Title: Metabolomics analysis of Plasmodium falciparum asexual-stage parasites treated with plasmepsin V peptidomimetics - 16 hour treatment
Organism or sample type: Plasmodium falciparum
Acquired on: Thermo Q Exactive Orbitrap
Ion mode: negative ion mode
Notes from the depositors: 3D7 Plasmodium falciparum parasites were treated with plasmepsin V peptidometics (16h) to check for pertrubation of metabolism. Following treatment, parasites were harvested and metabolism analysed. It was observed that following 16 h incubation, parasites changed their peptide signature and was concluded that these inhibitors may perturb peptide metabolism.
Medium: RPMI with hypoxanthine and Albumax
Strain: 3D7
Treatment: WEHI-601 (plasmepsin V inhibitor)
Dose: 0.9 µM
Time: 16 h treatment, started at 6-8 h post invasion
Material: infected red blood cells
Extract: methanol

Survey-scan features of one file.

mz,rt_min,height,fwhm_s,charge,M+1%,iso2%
160.842,13.85,3.0e5,4,-,-,-
162.839,13.85,2.8e5,4,-,-,-
201.802,13.85,2.4e5,4,-,-,-
189.088,13.85,1.7e5,17,-,-,-
171.006,13.85,1.4e5,13,-,-,-
164.836,13.85,9.6e4,7,-,-,-
242.791,13.85,9.1e4,12,-,-,-
179.842,13.85,7.5e4,9,-,-,-
217.070,13.87,2.8e5,17,-,-,-
412.031,13.87,1.7e5,14,-,-,-
318.721,13.87,1.4e5,17,-,-,-
314.729,13.87,1.3e5,19,-,-,-
240.798,13.87,8.7e4,24,-,-,-
219.068,13.87,8.5e4,9,-,-,-
242.080,13.87,7.5e4,9,-,-,-
209.067,13.88,1.5e5,15,-,-,-
136.863,13.88,1.2e5,43,-,-,-
320.718,13.88,9.3e4,14,-,-,-
168.858,13.88,6.9e4,8,-,-,-
294.070,13.88,6.4e4,9,-,-,-
545.037,13.88,6.0e4,9,-,-,-
321.987,13.88,5.3e4,9,-,-,-
256.096,13.88,5.2e4,16,-,-,-
292.073,13.90,1.4e5,13,-,-,-
430.043,13.90,1.2e5,13,-,-,-
533.106,13.90,9.3e4,13,-,-,-
488.236,13.90,8.1e4,17,-,-,-
542.515,13.90,5.6e4,6,-,-,-
330.700,13.92,3.1e5,19,-,-,-
92.928,13.92,2.2e5,19,-,-,-
316.724,13.92,1.8e5,20,-,-,-
217.013,13.92,1.5e5,10,-,-,-
228.099,13.92,1.4e5,15,-,-,-
201.802,13.92,1.1e5,4,-,-,-
392.654,13.92,9.9e4,13,-,-,-
388.662,13.92,9.9e4,12,-,-,-
540.519,13.92,7.9e4,11,-,-,-
227.202,13.92,6.2e4,5,-,-,-
94.925,13.93,1.7e5,18,-,-,-
390.658,13.93,1.2e5,13,-,-,-
